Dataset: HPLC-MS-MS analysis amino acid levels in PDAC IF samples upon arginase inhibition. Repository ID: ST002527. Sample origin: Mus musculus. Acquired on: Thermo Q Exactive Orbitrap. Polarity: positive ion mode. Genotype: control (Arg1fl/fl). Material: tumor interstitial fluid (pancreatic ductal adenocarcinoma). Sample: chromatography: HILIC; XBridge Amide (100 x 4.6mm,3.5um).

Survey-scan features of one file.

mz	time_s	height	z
149.1283	680	1.8e5	-
237.9785	680	3.3e4	-
345.0771	680	2.7e4	-
117.1134	682	2.1e5	-
155.0869	682	8.8e4	-
153.0900	683	2.9e5	-
147.0783	683	7.3e4	-
203.1395	683	2.5e4	-
159.1571	686	2.8e4	-
140.0017	692	1.1e5	-
136.0756	692	2.6e4	-
75.0756	694	6.7e5	-
225.1317	695	3.5e4	-
88.1120	695	2.6e4	-
154.2152	695	2.5e4	-
164.0736	697	9.3e4	-
203.1599	697	7.0e4	-
133.0910	697	3.3e4	-
388.2531	697	3.3e4	-
260.0012	697	2.7e4	-
279.6855	698	1.2e5	2
204.1472	698	1.0e5	-
122.1085	698	6.2e4	-
140.0617	698	5.9e4	-
223.2728	698	3.9e4	-
216.2068	698	3.7e4	-
233.0783	698	3.6e4	-
436.2530	698	2.7e4	-
129.0740	698	2.4e4	-
74.0600	700	7.0e5	-
140.0991	700	1.9e5	-
168.1389	700	6.6e4	-
397.1039	700	4.4e4	-
158.1286	700	3.0e4	-
115.0631	700	2.5e4	-
189.1343	701	7.4e5	-
133.1049	701	2.0e5	-
279.1020	701	1.1e5	-
140.0831	701	5.8e4	-
133.1018	701	5.8e4	-
140.1319	701	5.4e4	-
303.1084	701	5.3e4	-
470.1444	701	5.2e4	-
175.1439	701	4.5e4	-
139.1231	701	4.0e4	-
341.0640	701	3.3e4	-
160.1808	701	3.3e4	-
156.1130	701	2.9e4	-
176.0919	701	2.7e4	-
124.0756	701	2.7e4	-
130.1420	701	2.6e4	-
212.1487	701	2.5e4	-
140.1001	703	4.2e5	-
140.1199	703	1.6e5	-
140.0498	703	1.3e5	-
140.1231	703	1.3e5	-
345.1540	703	1.3e5	-
140.0931	703	1.0e5	-
298.0220	703	8.9e4	-
301.1517	703	6.8e4	-
258.0041	703	5.4e4	-
320.0041	703	5.4e4	-
316.1616	703	5.1e4	-
240.0380	703	4.8e4	-
238.0755	703	4.6e4	-
383.1109	703	4.0e4	-
375.0977	703	3.6e4	-
160.0968	703	3.5e4	-
138.1159	703	3.3e4	-
159.0913	703	3.1e4	-
139.8768	703	3.0e4	-
230.1746	703	2.7e4	-
187.1439	703	2.6e4	-
140.0965	704	1.5e5	-
140.1639	704	1.3e5	-
140.1516	704	8.5e4	-
122.0686	704	7.9e4	-
184.0972	704	5.2e4	-
77.0269	704	4.7e4	-
377.1192	704	3.9e4	-
419.0866	704	3.5e4	-
187.1075	704	3.3e4	-
120.0808	704	2.4e4	-
122.0795	706	3.9e5	-
122.0881	706	3.9e5	-
117.0739	706	2.4e5	-
140.1215	706	9.2e4	-
140.0761	706	4.9e4	-
140.0656	706	3.9e4	-
433.3299	706	3.3e4	-
140.1412	706	3.0e4	-
354.1169	706	2.8e4	-
272.1976	707	1.6e5	-
216.0195	707	1.6e5	-
339.1458	707	1.5e5	-
122.0780	707	1.4e5	-
140.0944	707	1.2e5	-
399.1663	707	8.2e4	-
301.1900	707	8.2e4	-
282.0484	707	7.4e4	-
